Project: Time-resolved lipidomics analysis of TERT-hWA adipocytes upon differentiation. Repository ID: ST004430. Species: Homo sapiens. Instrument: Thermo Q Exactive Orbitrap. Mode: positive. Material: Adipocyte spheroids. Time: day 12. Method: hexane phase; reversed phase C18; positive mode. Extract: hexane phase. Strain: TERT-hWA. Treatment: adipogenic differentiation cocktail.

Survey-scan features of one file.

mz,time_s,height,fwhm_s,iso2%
478.410,364,5.6e4,64,-
688.539,364,4.9e4,11,-
693.492,364,4.7e4,13,-
350.822,364,2.9e4,19,-
560.423,366,2.7e5,56,-
497.259,366,2.4e5,51,-
519.360,366,1.7e5,54,-
546.408,366,1.5e5,51,-
522.312,366,8.2e4,54,-
269.075,366,3.9e4,199,-
354.337,366,2.7e4,13,-
730.246,369,1.3e5,11,-
990.667,369,7.5e4,21,-
504.392,369,2.5e4,16,-
983.566,372,2.4e5,19,28
962.635,372,1.6e5,19,23
967.592,372,1.0e5,19,-
831.575,372,5.7e4,59,-
740.765,372,2.9e4,22,-
284.222,372,2.9e4,48,-
557.446,372,2.5e4,51,-
476.353,374,1.9e5,8,-
533.397,374,4.3e4,48,-
376.342,374,3.1e4,21,-
441.788,374,2.9e4,24,-
280.097,374,2.8e4,53,-
253.216,374,2.7e4,37,-
294.228,374,2.7e4,32,-
262.253,374,2.4e4,27,-
368.426,377,2.2e5,80,-
521.270,377,5.6e4,11,-
536.453,377,2.8e4,37,-
656.510,380,1.4e5,27,-
578.422,380,6.4e4,13,-
822.483,380,4.7e4,11,-
562.819,380,4.6e4,439,-
687.481,380,4.1e4,35,-
682.525,380,3.5e4,21,-
381.319,380,3.2e4,21,-
498.828,380,3.1e4,21,-
407.335,380,3.1e4,43,-
661.466,382,2.1e5,27,-
684.541,382,1.2e5,19,-
677.439,382,4.3e4,19,-
256.851,382,3.5e4,35,-
324.326,385,1.4e5,8,-
482.325,385,4.4e4,43,-
266.139,385,2.6e4,19,-
369.429,388,6.8e4,62,-
345.337,388,4.6e4,27,-
328.248,388,2.9e4,56,-
590.434,390,2.9e5,8,-
472.319,390,2.5e5,11,-
576.418,390,2.2e5,8,-
541.285,390,2.0e5,8,-
458.276,390,1.3e5,45,-
369.243,390,1.3e5,11,-
327.345,390,4.6e4,45,-
399.348,390,4.4e4,43,-
324.237,390,3.6e4,285,-
352.233,390,3.4e4,83,-
640.834,390,2.5e4,29,-
373.070,390,2.4e4,35,-
313.162,390,2.3e4,35,-
604.400,393,3.5e5,8,-
632.431,393,1.7e5,13,-
721.523,393,3.7e4,19,-
431.317,393,3.6e4,19,-
299.258,393,2.9e4,53,-
390.359,393,2.6e4,24,-
634.448,396,4.0e5,11,-
606.416,396,1.3e5,11,-
589.390,396,1.2e5,11,-
381.279,396,1.1e5,11,-
442.390,396,9.3e4,11,-
397.332,396,8.2e4,11,-
552.484,396,5.0e4,19,-
476.374,396,4.6e4,24,-
283.226,396,2.3e4,29,-
252.997,396,2.2e4,27,-
467.400,398,6.1e4,11,-
528.771,398,2.6e4,21,-
476.907,398,2.4e4,32,-
374.063,401,2.1e5,519,-
404.332,401,1.2e5,11,-
444.288,401,4.0e4,288,-
385.235,401,2.5e4,16,-
357.384,404,4.8e4,11,-
508.458,406,8.0e4,19,-
284.186,406,4.3e4,390,-
494.353,406,3.5e4,19,-
409.234,406,3.1e4,88,-
471.288,409,3.7e5,30,-
372.066,409,2.4e5,516,-
326.342,409,1.6e5,56,-
572.453,409,1.4e5,16,-
516.427,409,1.4e5,35,-
577.408,409,1.2e5,16,-
600.487,409,1.2e5,16,-
538.800,409,5.1e4,361,-
